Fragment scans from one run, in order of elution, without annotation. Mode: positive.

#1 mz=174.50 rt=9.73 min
|m/z (Th)|intensity|
|---:|---:|
|55.054|26|
|57.068|21|
|59.048|28|
|73.065|23|
|89.059|36|
|91.053|23|
|105.069|16|
|107.070|27|
|133.062|17|
|135.045|24|
|135.100|26|
|141.956|18|
|149.022|56|
|153.127|17|
|155.105|16|
|157.091|25|
|158.095|28|
|160.098|27|
|162.113|100|
|163.038|35|
|163.128|81|
|170.095|29|

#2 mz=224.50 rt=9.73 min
|m/z (Th)|intensity|
|---:|---:|
|59.049|16|
|69.070|16|
|73.065|52|
|77.040|15|
|91.054|28|
|93.071|18|
|119.052|16|
|121.028|17|
|121.066|17|
|130.077|14|
|131.104|24|
|149.025|100|
|155.075|21|
|159.067|33|
|165.056|31|
|171.107|19|
|177.057|27|
|205.160|77|
|207.163|25|
|217.105|15|
|219.175|14|
|220.183|43|

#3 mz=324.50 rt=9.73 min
|m/z (Th)|intensity|
|---:|---:|
|133.091|42|
|171.084|31|
|188.095|36|
|197.930|30|
|201.114|62|
|213.111|33|
|241.099|36|
|253.218|32|
|256.102|38|
|283.205|32|
|283.241|40|
|284.094|32|
|287.118|32|
|296.209|54|
|301.138|100|
|302.108|35|
|303.108|35|
|311.155|33|
|315.133|34|
|317.119|67|
|319.130|32|
|321.133|52|

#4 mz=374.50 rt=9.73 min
|m/z (Th)|intensity|
|---:|---:|
|129.055|21|
|133.087|22|
|149.023|86|
|163.090|17|
|167.034|15|
|199.924|19|
|266.998|33|
|267.996|23|
|279.159|25|
|299.163|19|
|351.162|38|
|352.231|16|
|355.071|100|
|356.071|27|
|357.073|34|
|359.114|23|
|361.152|18|
|367.123|19|
|369.109|15|
|371.101|51|
|371.230|20|
|372.100|21|

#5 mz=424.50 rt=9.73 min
|m/z (Th)|intensity|
|---:|---:|
|133.087|54|
|149.022|58|
|207.033|52|
|221.086|65|
|295.102|45|
|299.151|40|
|341.016|58|
|397.245|39|
|404.150|54|
|405.196|53|
|405.258|56|
|407.179|45|
|409.180|100|
|410.206|43|
|413.265|54|
|414.252|40|
|415.252|44|
|416.245|62|
|417.176|84|
|418.134|60|
|420.228|61|
|421.210|90|

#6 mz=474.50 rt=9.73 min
|m/z (Th)|intensity|
|---:|---:|
|89.060|42|
|133.087|52|
|147.066|18|
|177.114|27|
|207.036|17|
|221.087|22|
|341.017|68|
|342.024|17|
|369.125|25|
|371.227|24|
|429.089|60|
|430.090|34|
|445.122|100|
|446.128|46|
|447.118|27|
|451.171|21|
|453.210|23|
|459.175|26|
|459.281|18|
|462.144|23|
|463.268|21|
|472.287|31|

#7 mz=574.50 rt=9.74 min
|m/z (Th)|intensity|
|---:|---:|
|133.086|29|
|295.205|39|
|313.217|75|
|314.223|17|
|331.226|100|
|332.234|19|
|349.237|42|
|367.250|33|
|389.235|36|
|525.268|19|
|551.268|28|
|553.267|28|
|558.269|16|
|559.328|25|
|560.313|100|
|561.315|25|
|564.353|23|
|565.257|74|
|566.265|21|
|567.270|38|
|569.297|55|
|571.267|26|

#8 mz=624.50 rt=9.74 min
|m/z (Th)|intensity|
|---:|---:|
|89.060|21|
|133.085|34|
|177.111|24|
|355.069|60|
|356.069|21|
|601.266|52|
|602.273|26|
|603.210|25|
|606.369|25|
|608.388|31|
|610.188|95|
|611.185|56|
|611.312|41|
|612.182|40|
|613.318|85|
|614.322|31|
|615.443|21|
|617.475|61|
|619.391|100|
|619.480|29|
|620.250|26|
|620.391|42|

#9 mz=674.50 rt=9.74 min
|m/z (Th)|intensity|
|---:|---:|
|89.059|6|
|133.085|11|
|177.101|12|
|642.389|6|
|650.390|10|
|652.403|11|
|655.333|20|
|657.349|100|
|658.353|31|
|659.355|13|
|660.350|9|
|663.434|7|
|663.887|10|
|664.397|11|
|664.911|7|
|665.279|6|
|667.303|6|
|669.305|17|
|671.329|21|
|672.325|10|
|672.414|14|
|672.916|10|

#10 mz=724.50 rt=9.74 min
|m/z (Th)|intensity|
|---:|---:|
|133.086|47|
|177.097|47|
|698.797|33|
|699.293|27|
|699.787|31|
|701.378|92|
|702.390|52|
|704.874|46|
|705.398|27|
|707.927|45|
|708.429|56|
|708.921|30|
|710.423|30|
|713.334|70|
|715.351|70|
|716.357|31|
|716.431|100|
|716.939|80|
|717.368|86|
|718.376|41|
|721.419|31|
|722.421|26|

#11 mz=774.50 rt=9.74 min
|m/z (Th)|intensity|
|---:|---:|
|752.460|44|
|755.327|42|
|757.366|65|
|758.230|29|
|758.357|34|
|759.378|93|
|759.872|39|
|760.215|40|
|760.380|40|
|760.467|100|
|760.889|32|
|760.968|81|
|761.234|31|
|761.384|85|
|761.467|37|
|761.981|37|
|762.412|55|
|763.449|32|
|766.462|33|
|770.923|59|
|771.442|60|
|771.932|41|

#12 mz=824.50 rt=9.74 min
|m/z (Th)|intensity|
|---:|---:|
|801.388|88|
|804.498|54|
|805.421|87|
|806.453|100|
|808.469|58|
|809.003|67|
|810.007|51|
|810.496|51|
|811.489|55|
|814.200|44|
|814.951|59|
|816.494|81|
|816.710|74|
|817.020|44|
|817.399|48|
|817.461|43|
|818.503|52|
|819.302|44|
|820.501|44|
|821.511|57|
|822.430|49|
|824.493|90|

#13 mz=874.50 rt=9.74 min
|m/z (Th)|intensity|
|---:|---:|
|848.533|55|
|852.517|58|
|853.029|85|
|853.280|54|
|853.527|100|
|854.285|88|
|854.518|74|
|856.767|77|
|857.036|57|
|857.315|55|
|857.512|59|
|858.527|73|
|859.529|70|
|859.724|55|
|860.321|74|
|863.513|64|
|868.321|66|
|868.513|95|
|869.492|60|
|870.532|64|
|871.701|50|
|872.530|67|

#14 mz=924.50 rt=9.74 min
|m/z (Th)|intensity|
|---:|---:|
|901.558|50|
|903.065|52|
|904.801|51|
|905.341|50|
|906.902|49|
|908.562|64|
|908.803|61|
|909.057|100|
|909.309|65|
|909.567|55|
|911.280|60|
|912.312|47|
|912.554|71|
|912.804|56|
|913.559|59|
|914.556|50|
|915.059|52|
|917.539|56|
|918.056|46|
|918.545|59|
|919.060|59|
|920.570|50|

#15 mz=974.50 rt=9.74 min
|m/z (Th)|intensity|
|---:|---:|
|951.077|47|
|953.360|44|
|953.567|54|
|956.556|98|
|957.316|55|
|957.571|65|
|958.324|65|
|959.579|42|
|960.350|58|
|960.590|99|
|961.328|54|
|964.094|96|
|964.352|71|
|964.596|100|
|964.845|97|
|965.097|45|
|965.348|56|
|967.062|46|
|967.307|43|
|967.852|43|
|968.345|59|
|969.590|67|

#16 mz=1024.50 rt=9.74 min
|m/z (Th)|intensity|
|---:|---:|
|991.867|34|
|992.121|37|
|997.867|42|
|1001.371|44|
|1001.601|40|
|1002.315|34|
|1003.136|36|
|1004.609|34|
|1004.848|42|
|1005.603|47|
|1006.000|76|
|1006.503|100|
|1006.992|54|
|1007.091|45|
|1007.518|41|
|1008.583|35|
|1015.607|37|
|1020.135|50|
|1020.351|49|
|1021.121|53|
|1021.531|47|
|1022.523|52|

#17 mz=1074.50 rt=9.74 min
|m/z (Th)|intensity|
|---:|---:|
|1049.896|55|
|1052.600|62|
|1053.389|71|
|1054.110|91|
|1054.397|94|
|1054.636|66|
|1055.087|64|
|1056.565|56|
|1060.402|62|
|1061.070|48|
|1061.616|52|
|1062.852|52|
|1065.583|66|
|1065.879|64|
|1067.350|80|
|1067.527|68|
|1068.079|60|
|1068.545|48|
|1069.579|100|
|1069.907|48|
|1070.203|52|
|1071.565|84|

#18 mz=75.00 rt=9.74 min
|m/z (Th)|intensity|
|---:|---:|
|51.022|5|
|53.003|16|
|53.038|7|
|54.005|3|
|55.054|9|
|56.051|5|
|58.027|3|
|58.874|9|
|59.050|100|
|60.044|4|
|60.055|4|
|60.081|5|
|61.026|4|
|65.040|5|
|69.045|21|
|70.045|4|
|70.065|6|
|72.082|6|
|73.050|4|

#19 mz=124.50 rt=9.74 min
|m/z (Th)|intensity|
|---:|---:|
|55.053|11|
|58.029|10|
|58.064|61|
|59.048|23|
|59.071|18|
|65.038|17|
|70.064|16|
|72.080|18|
|73.063|27|
|77.037|14|
|79.053|12|
|84.044|8|
|91.054|16|
|93.058|14|
|107.072|11|
|108.081|9|
|114.064|8|
|116.063|9|
|118.085|100|
|119.084|8|
|121.027|8|
|122.094|14|

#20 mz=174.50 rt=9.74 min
|m/z (Th)|intensity|
|---:|---:|
|55.054|33|
|57.069|35|
|59.048|32|
|70.065|27|
|73.063|35|
|77.038|40|
|79.053|32|
|89.059|42|
|91.053|32|
|93.068|34|
|95.084|33|
|105.069|35|
|107.068|53|
|115.054|31|
|117.066|30|
|135.042|48|
|135.102|35|
|149.022|73|
|157.088|34|
|162.111|100|
|163.040|56|
|163.132|59|

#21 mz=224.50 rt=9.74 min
|m/z (Th)|intensity|
|---:|---:|
|69.070|23|
|73.064|55|
|77.038|21|
|79.054|19|
|91.053|29|
|93.069|30|
|103.052|18|
|117.066|18|
|121.028|16|
|129.068|21|
|135.085|19|
|145.101|23|
|146.062|16|
|149.023|100|
|159.066|22|
|165.060|26|
|166.069|17|
|177.058|23|
|205.161|81|
|211.093|18|
|217.105|24|
|220.182|27|

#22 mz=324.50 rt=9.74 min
|m/z (Th)|intensity|
|---:|---:|
|112.896|53|
|133.088|55|
|177.104|66|
|185.097|47|
|187.088|46|
|201.113|50|
|239.133|44|
|241.094|68|
|255.120|55|
|277.201|48|
|283.232|56|
|287.107|47|
|287.208|65|
|301.139|100|
|302.102|75|
|303.128|45|
|309.133|46|
|313.215|73|
|315.138|70|
|316.114|58|
|317.116|92|
|321.126|53|

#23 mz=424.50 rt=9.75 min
|m/z (Th)|intensity|
|---:|---:|
|89.059|78|
|112.897|37|
|133.086|66|
|149.023|65|
|185.120|77|
|221.087|77|
|295.103|68|
|305.108|41|
|341.020|59|
|383.226|39|
|397.236|56|
|401.213|52|
|403.204|87|
|405.178|83|
|405.245|57|
|407.138|37|
|407.187|39|
|409.193|100|
|410.195|41|
|415.258|55|
|419.226|50|
|421.227|100|

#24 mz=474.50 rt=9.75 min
|m/z (Th)|intensity|
|---:|---:|
|89.061|43|
|133.086|74|
|147.067|22|
|177.111|45|
|207.035|28|
|221.087|28|
|281.054|22|
|295.106|18|
|341.019|84|
|342.021|32|
|343.016|26|
|369.130|22|
|371.232|19|
|429.090|60|
|430.091|24|
|445.124|100|
|446.120|41|
|447.119|24|
|459.282|24|
|461.213|20|
|462.148|33|
|471.254|18|

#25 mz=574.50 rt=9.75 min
|m/z (Th)|intensity|
|---:|---:|
|89.060|23|
|133.085|39|
|177.111|23|
|295.203|64|
|313.217|94|
|314.217|21|
|331.227|100|
|349.236|41|
|367.250|37|
|389.230|36|
|551.243|43|
|553.264|20|
|554.250|18|
|559.318|21|
|560.308|87|
|561.317|25|
|564.364|29|
|565.263|91|
|566.263|25|
|567.278|44|
|568.245|19|
|569.286|49|

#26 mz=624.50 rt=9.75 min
|m/z (Th)|intensity|
|---:|---:|
|133.086|21|
|355.068|48|
|601.269|37|
|602.267|19|
|603.218|45|
|604.349|19|
|606.374|25|
|608.384|28|
|610.186|100|
|611.187|70|
|611.331|18|
|612.179|53|
|613.191|25|
|613.316|89|
|614.337|25|
|615.321|25|
|617.474|37|
|618.471|21|
|619.392|98|
|619.485|20|
|620.255|20|
|620.394|38|

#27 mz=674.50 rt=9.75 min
|m/z (Th)|intensity|
|---:|---:|
|133.086|21|
|177.111|13|
|327.200|7|
|429.088|14|
|642.382|11|
|650.381|14|
|650.899|15|
|651.371|8|
|652.400|10|
|653.288|9|
|655.387|11|
|657.350|100|
|658.352|31|
|659.354|18|
|661.352|13|
|663.411|23|
|663.903|16|
|664.402|20|
|669.318|14|
|671.323|29|
|672.412|26|
|672.904|15|

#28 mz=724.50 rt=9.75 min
|m/z (Th)|intensity|
|---:|---:|
|133.087|30|
|699.287|34|
|701.378|100|
|702.369|38|
|704.886|28|
|705.390|18|
|707.925|29|
|708.430|32|
|708.928|20|
|710.418|26|
|711.319|21|
|713.345|39|
|714.347|26|
|715.356|34|
|716.434|77|
|716.936|46|
|717.366|54|
|717.447|18|
|718.383|54|
|719.384|30|
|721.417|25|
|722.430|19|

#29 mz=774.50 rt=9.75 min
|m/z (Th)|intensity|
|---:|---:|
|751.934|52|
|752.455|40|
|752.809|35|
|757.360|62|
|758.238|43|
|759.370|75|
|759.881|36|
|760.211|30|
|760.380|29|
|760.460|82|
|760.966|49|
|761.399|100|
|761.465|26|
|762.409|43|
|762.901|30|
|763.419|29|
|766.465|31|
|770.925|61|
|771.443|61|
|771.887|28|
|772.083|27|
|772.424|26|

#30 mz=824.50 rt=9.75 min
|m/z (Th)|intensity|
|---:|---:|
|793.485|58|
|801.401|68|
|802.373|90|
|803.401|84|
|803.902|76|
|804.493|55|
|805.423|98|
|805.484|57|
|806.436|65|
|807.465|100|
|811.355|55|
|812.434|77|
|813.110|55|
|814.937|67|
|815.912|73|
|816.494|98|
|819.449|55|
|820.195|79|
|821.003|65|
|821.336|55|
|821.493|87|
|824.490|87|

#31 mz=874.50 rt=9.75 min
|m/z (Th)|intensity|
|---:|---:|
|849.282|43|
|852.026|39|
|852.790|57|
|853.027|45|
|853.286|100|
|853.529|52|
|855.091|49|
|856.779|69|
|857.305|39|
|859.308|81|
|859.445|43|
|860.312|78|
|862.519|45|
|863.298|42|
|863.514|42|
|864.269|43|
|865.518|62|
|866.538|38|
|868.514|47|
|869.522|61|
|871.316|44|
|872.537|80|

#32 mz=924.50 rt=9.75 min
|m/z (Th)|intensity|
|---:|---:|
|900.951|35|
|901.321|37|
|901.547|41|
|904.301|48|
|904.542|59|
|905.312|60|
|907.286|43|
|908.320|35|
|908.563|70|
|908.823|89|
|909.075|69|
|909.318|100|
|909.564|66|
|911.798|51|
|912.319|46|
|912.557|56|
|914.547|39|
|914.788|35|
|915.567|57|
|919.062|51|
|919.322|35|
|919.566|39|

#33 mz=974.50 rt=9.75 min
|m/z (Th)|intensity|
|---:|---:|
|950.009|43|
|953.559|68|
|956.575|60|
|957.572|48|
|958.578|46|
|959.844|49|
|960.585|81|
|964.101|52|
|964.357|63|
|964.605|100|
|964.846|94|
|965.101|45|
|965.345|54|
|966.555|60|
|967.512|48|
|967.830|58|
|968.355|47|
|968.464|45|
|969.351|50|
|970.331|43|
|970.851|56|
|972.581|52|

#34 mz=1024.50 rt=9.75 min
|m/z (Th)|intensity|
|---:|---:|
|997.865|49|
|1000.588|49|
|1000.866|48|
|1002.863|55|
|1004.589|58|
|1005.991|75|
|1006.474|74|
|1006.593|51|
|1006.998|100|
|1007.516|50|
|1009.374|43|
|1009.572|43|
|1012.089|67|
|1015.375|45|
|1016.364|51|
|1017.484|44|
|1019.623|49|
|1019.886|57|
|1020.370|45|
|1020.622|41|
|1021.523|44|
|1022.521|58|

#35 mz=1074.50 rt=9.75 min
|m/z (Th)|intensity|
|---:|---:|
|1050.596|66|
|1050.867|39|
|1051.375|36|
|1053.369|57|
|1054.448|42|
|1055.157|39|
|1055.317|44|
|1055.562|39|
|1056.360|68|
|1056.877|57|
|1060.323|51|
|1060.632|36|
|1065.546|39|
|1066.557|59|
|1066.847|38|
|1067.537|68|
|1068.553|56|
|1069.592|100|
|1070.333|36|
|1070.592|38|
|1071.596|48|
|1071.839|44|

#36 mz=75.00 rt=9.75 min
|m/z (Th)|intensity|
|---:|---:|
|51.022|3|
|53.002|10|
|53.039|9|
|55.052|5|
|56.051|7|
|58.064|3|
|58.879|5|
|59.049|100|
|60.045|14|
|60.078|6|
|61.034|18|
|65.037|5|
|69.044|22|
|70.067|6|
|72.044|4|
|72.081|6|
|73.063|4|

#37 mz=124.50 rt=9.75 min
|m/z (Th)|intensity|
|---:|---:|
|57.069|7|
|58.066|58|
|59.050|22|
|59.074|15|
|65.039|19|
|70.066|12|
|72.082|12|
|73.066|20|
|77.039|12|
|80.050|6|
|81.069|7|
|86.099|6|
|91.054|11|
|93.065|9|
|97.065|7|
|107.073|11|
|114.069|9|
|117.060|8|
|118.088|100|
|119.092|9|
|121.032|11|
|121.089|7|

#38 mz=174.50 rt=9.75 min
|m/z (Th)|intensity|
|---:|---:|
|55.055|23|
|57.069|30|
|69.069|23|
|73.064|34|
|77.038|20|
|81.069|22|
|89.059|46|
|91.052|25|
|93.065|27|
|107.070|68|
|130.084|21|
|135.044|47|
|135.099|27|
|146.066|20|
|149.024|58|
|156.085|30|
|157.094|30|
|158.094|20|
|162.112|100|
|163.039|43|
|163.135|58|
|172.101|21|

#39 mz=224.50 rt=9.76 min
|m/z (Th)|intensity|
|---:|---:|
|73.066|32|
|77.039|18|
|93.071|17|
|119.086|16|
|129.069|17|
|133.100|16|
|135.080|23|
|141.004|15|
|148.081|16|
|149.025|96|
|159.067|27|
|160.084|15|
|165.056|23|
|177.058|22|
|205.158|100|
|206.163|14|
|207.164|24|
|217.106|26|
|219.179|21|
|220.184|31|
|221.182|23|
|222.111|16|

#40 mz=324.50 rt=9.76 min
|m/z (Th)|intensity|
|---:|---:|
|177.111|41|
|197.929|60|
|199.169|37|
|201.112|51|
|209.120|33|
|242.086|34|
|254.196|40|
|255.112|39|
|256.109|57|
|273.131|38|
|283.174|36|
|291.161|39|
|301.135|100|
|302.104|40|
|303.121|33|
|305.144|42|
|308.191|39|
|309.160|43|
|313.148|68|
|315.133|45|
|316.131|39|
|317.109|52|

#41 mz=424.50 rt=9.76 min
|m/z (Th)|intensity|
|---:|---:|
|89.058|71|
|112.895|41|
|133.086|90|
|149.024|63|
|185.116|58|
|197.083|66|
|205.094|43|
|207.032|69|
|221.086|62|
|281.051|41|
|385.154|60|
|404.143|77|
|405.251|63|
|409.181|100|
|410.126|46|
|413.260|60|
|414.270|49|
|415.155|41|
|415.270|53|
|417.200|64|
|419.189|52|
|421.219|84|

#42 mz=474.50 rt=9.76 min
|m/z (Th)|intensity|
|---:|---:|
|89.060|46|
|133.086|65|
|147.066|32|
|177.112|41|
|207.032|26|
|221.086|42|
|281.058|24|
|341.021|100|
|342.020|28|
|369.122|29|
|429.090|46|
|430.091|27|
|431.094|27|
|445.120|98|
|446.123|39|
|447.124|27|
|453.210|33|
|459.172|23|
|459.283|24|
|463.267|23|
|469.201|22|
|472.289|23|

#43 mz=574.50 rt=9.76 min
|m/z (Th)|intensity|
|---:|---:|
|133.085|26|
|295.203|55|
|313.217|60|
|314.219|18|
|331.226|94|
|332.230|20|
|349.237|43|
|367.248|33|
|389.228|31|
|507.262|19|
|551.235|34|
|553.244|17|
|559.325|25|
|560.302|100|
|561.305|38|
|563.279|18|
|564.392|15|
|565.263|76|
|566.266|29|
|567.270|35|
|569.291|23|
|571.269|15|

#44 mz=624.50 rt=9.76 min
|m/z (Th)|intensity|
|---:|---:|
|133.085|25|
|221.085|22|
|281.050|24|
|355.070|57|
|356.071|23|
|601.274|33|
|603.216|48|
|606.378|22|
|608.380|35|
|610.182|100|
|611.184|52|
|611.305|25|
|612.174|47|
|613.190|26|
|613.321|72|
|614.321|33|
|615.453|21|
|617.467|22|
|618.479|28|
|619.192|25|
|619.388|71|
|620.394|29|

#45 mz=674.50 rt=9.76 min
|m/z (Th)|intensity|
|---:|---:|
|133.085|14|
|177.088|10|
|177.110|8|
|430.090|7|
|431.096|7|
|650.394|9|
|651.374|10|
|653.297|7|
|655.265|8|
|655.343|9|
|657.344|100|
|658.348|37|
|659.342|22|
|661.333|7|
|663.414|30|
|663.905|8|
|664.407|19|
|669.307|18|
|670.315|6|
|671.330|23|
|672.328|7|
|672.407|15|

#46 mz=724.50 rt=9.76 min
|m/z (Th)|intensity|
|---:|---:|
|133.088|15|
|177.089|11|
|699.295|16|
|699.789|12|
|699.915|11|
|701.376|100|
|702.381|33|
|703.378|20|
|704.898|11|
|705.399|11|
|707.925|16|
|708.421|18|
|713.344|20|
|715.363|26|
|716.440|36|
|716.948|25|
|717.367|27|
|717.436|14|
|718.262|13|
|718.385|15|
|719.402|19|
|721.424|11|

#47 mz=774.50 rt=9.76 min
|m/z (Th)|intensity|
|---:|---:|
|750.426|28|
|751.956|31|
|752.461|39|
|755.334|32|
|757.349|50|
|758.213|31|
|758.375|37|
|759.229|30|
|759.390|61|
|759.887|34|
|760.460|100|
|760.887|29|
|760.971|70|
|761.392|43|
|761.463|31|
|762.407|49|
|763.401|46|
|765.437|30|
|768.468|28|
|770.932|55|
|771.435|67|
|771.896|32|

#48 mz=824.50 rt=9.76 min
|m/z (Th)|intensity|
|---:|---:|
|801.283|35|
|801.380|64|
|802.399|32|
|803.410|64|
|804.248|35|
|804.486|55|
|805.433|100|
|806.435|55|
|808.321|37|
|809.486|45|
|809.985|38|
|811.499|40|
|812.476|39|
|814.284|40|
|815.453|42|
|815.751|34|
|816.118|38|
|816.728|33|
|820.314|40|
|820.443|41|
|821.268|33|
|824.496|35|

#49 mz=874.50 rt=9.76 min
|m/z (Th)|intensity|
|---:|---:|
|834.317|40|
|849.024|46|
|853.035|70|
|853.286|100|
|853.531|48|
|853.785|43|
|854.132|35|
|855.528|36|
|857.022|37|
|857.526|43|
|858.294|37|
|858.760|39|
|859.515|49|
|860.505|62|
|862.302|42|
|866.540|36|
|867.769|41|
|868.517|35|
|870.040|51|
|870.543|41|
|871.329|38|
|872.529|52|

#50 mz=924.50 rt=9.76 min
|m/z (Th)|intensity|
|---:|---:|
|894.089|62|
|903.071|55|
|904.316|76|
|904.559|79|
|904.798|63|
|905.559|75|
|908.318|54|
|908.559|87|
|908.816|100|
|909.057|90|
|909.324|92|
|909.565|66|
|910.301|70|
|911.554|62|
|912.559|68|
|913.551|62|
|915.802|66|
|916.552|57|
|917.314|55|
|918.328|65|
|918.813|54|
|919.565|77|

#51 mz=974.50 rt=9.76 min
|m/z (Th)|intensity|
|---:|---:|
|952.305|42|
|954.812|45|
|955.583|53|
|956.561|54|
|957.574|61|
|959.835|42|
|960.588|73|
|960.857|50|
|961.354|49|
|962.568|43|
|964.094|61|
|964.343|100|
|964.592|91|
|964.853|74|
|965.102|80|
|965.600|59|
|967.605|44|
|967.847|42|
|969.835|45|
|970.087|57|
|970.571|46|
|971.348|48|

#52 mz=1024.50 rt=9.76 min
|m/z (Th)|intensity|
|---:|---:|
|991.602|44|
|992.107|55|
|992.862|41|
|999.359|42|
|1001.604|46|
|1002.121|62|
|1003.359|42|
|1005.641|44|
|1006.001|89|
|1006.120|46|
|1006.500|100|
|1006.995|59|
|1007.506|58|
|1007.994|45|
|1010.564|48|
|1011.260|43|
|1013.377|66|
|1014.133|57|
|1016.118|43|
|1019.887|54|
|1020.120|65|
|1021.512|81|

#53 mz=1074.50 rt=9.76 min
|m/z (Th)|intensity|
|---:|---:|
|1050.549|62|
|1050.888|63|
|1053.412|89|
|1054.144|57|
|1054.402|84|
|1055.277|63|
|1055.805|70|
|1055.918|61|
|1056.086|85|
|1056.577|53|
|1057.613|63|
|1058.638|85|
|1059.797|55|
|1061.624|54|
|1062.009|68|
|1064.277|52|
|1065.558|98|
|1067.558|85|
|1069.594|100|
|1070.534|56|
|1071.618|69|
|1072.894|69|

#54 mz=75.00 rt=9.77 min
|m/z (Th)|intensity|
|---:|---:|
|51.004|3|
|51.021|4|
|53.002|11|
|53.038|4|
|55.053|12|
|57.059|4|
|58.026|5|
|58.065|7|
|59.049|100|
|60.044|4|
|60.080|7|
|61.037|11|
|69.044|20|
|70.064|10|
|72.043|6|
|72.078|6|

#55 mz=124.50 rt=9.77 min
|m/z (Th)|intensity|
|---:|---:|
|55.055|8|
|58.066|77|
|59.050|30|
|59.073|18|
|65.039|27|
|68.982|8|
|70.065|14|
|72.081|16|
|73.065|24|
|77.041|9|
|79.053|8|
|81.071|8|
|91.056|12|
|93.061|12|
|94.037|8|
|108.083|10|
|114.065|11|
|114.092|8|
|118.087|100|
|120.079|16|
|121.029|13|
|121.091|9|

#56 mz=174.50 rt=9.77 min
|m/z (Th)|intensity|
|---:|---:|
|55.055|26|
|65.039|24|
|73.065|36|
|89.060|35|
|91.055|48|
|93.071|24|
|103.042|26|
|105.036|24|
|105.070|30|
|107.070|43|
|130.071|26|
|135.044|59|
|135.108|29|
|149.024|100|
|151.115|23|
|157.087|26|
|158.097|32|
|160.079|24|
|162.114|94|
|163.040|36|
|163.135|64|
|170.101|31|

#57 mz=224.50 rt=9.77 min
|m/z (Th)|intensity|
|---:|---:|
|73.066|31|
|91.054|20|
|93.069|19|
|121.064|22|
|129.073|17|
|141.004|16|
|149.024|87|
|155.070|16|
|159.068|25|
|159.112|15|
|165.057|31|
|173.082|17|
|177.126|15|
|193.122|15|
|195.112|28|
|205.160|100|
|206.164|22|
|207.158|18|
|215.138|19|
|217.108|33|
|219.176|22|
|220.183|40|

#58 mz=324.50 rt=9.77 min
|m/z (Th)|intensity|
|---:|---:|
|111.114|52|
|112.893|56|
|133.088|64|
|159.070|52|
|197.928|42|
|199.165|42|
|201.111|45|
|209.117|54|
|225.112|56|
|241.095|65|
|289.177|51|
|295.203|61|
|301.139|93|
|302.110|59|
|303.120|50|
|305.109|59|
|307.247|59|
|311.135|100|
|315.128|65|
|317.106|48|
|319.122|48|
|321.128|43|

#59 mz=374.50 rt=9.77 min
|m/z (Th)|intensity|
|---:|---:|
|73.048|20|
|129.053|33|
|133.087|31|
|147.063|26|
|149.023|100|
|201.111|21|
|267.001|51|
|337.261|19|
|351.152|48|
|351.212|28|
|353.161|19|
|355.069|97|
|356.076|25|
|357.074|31|
|357.135|22|
|358.075|19|
|359.128|19|
|365.149|36|
|367.151|19|
|371.103|43|
|371.228|21|
|372.109|24|

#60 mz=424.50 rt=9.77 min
|m/z (Th)|intensity|
|---:|---:|
|89.059|63|
|112.896|54|
|133.088|70|
|149.024|58|
|185.119|53|
|207.035|56|
|221.084|95|
|221.152|46|
|295.107|63|
|341.020|55|
|385.160|55|
|391.225|55|
|403.181|56|
|405.244|66|
|409.184|100|
|411.198|55|
|412.168|88|
|415.144|55|
|415.251|67|
|417.209|71|
|419.225|71|
|421.191|75|

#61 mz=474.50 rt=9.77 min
|m/z (Th)|intensity|
|---:|---:|
|89.060|49|
|133.087|70|
|147.067|28|
|177.112|56|
|221.086|33|
|283.173|22|
|295.101|22|
|341.018|98|
|342.020|36|
|343.019|24|
|369.123|29|
|429.088|71|
|430.093|26|
|445.119|100|
|446.119|34|
|447.117|36|
|453.208|23|
|455.228|22|
|459.274|43|
|465.260|25|
|469.206|26|
|472.287|23|

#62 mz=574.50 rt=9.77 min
|m/z (Th)|intensity|
|---:|---:|
|133.085|28|
|177.112|16|
|295.205|42|
|313.216|73|
|314.221|24|
|331.229|86|
|332.232|16|
|349.238|43|
|367.247|28|
|389.233|33|
|507.266|19|
|543.296|21|
|551.245|37|
|553.261|16|
|559.353|17|
|560.307|100|
|561.319|23|
|562.322|20|
|565.259|93|
|566.264|22|
|567.279|25|
|569.313|25|

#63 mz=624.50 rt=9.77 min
|m/z (Th)|intensity|
|---:|---:|
|133.088|25|
|355.071|69|
|591.355|20|
|601.269|35|
|602.284|21|
|603.220|49|
|608.387|31|
|609.265|23|
|610.184|95|
|611.183|62|
|611.319|46|
|612.183|55|
|613.178|20|
|613.322|90|
|614.332|25|
|615.442|22|
|617.469|52|
|618.478|21|
|619.210|26|
|619.389|100|
|619.495|31|
|620.389|37|

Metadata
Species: Homo sapiens
Mass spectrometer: TripleTOF 5600+
Run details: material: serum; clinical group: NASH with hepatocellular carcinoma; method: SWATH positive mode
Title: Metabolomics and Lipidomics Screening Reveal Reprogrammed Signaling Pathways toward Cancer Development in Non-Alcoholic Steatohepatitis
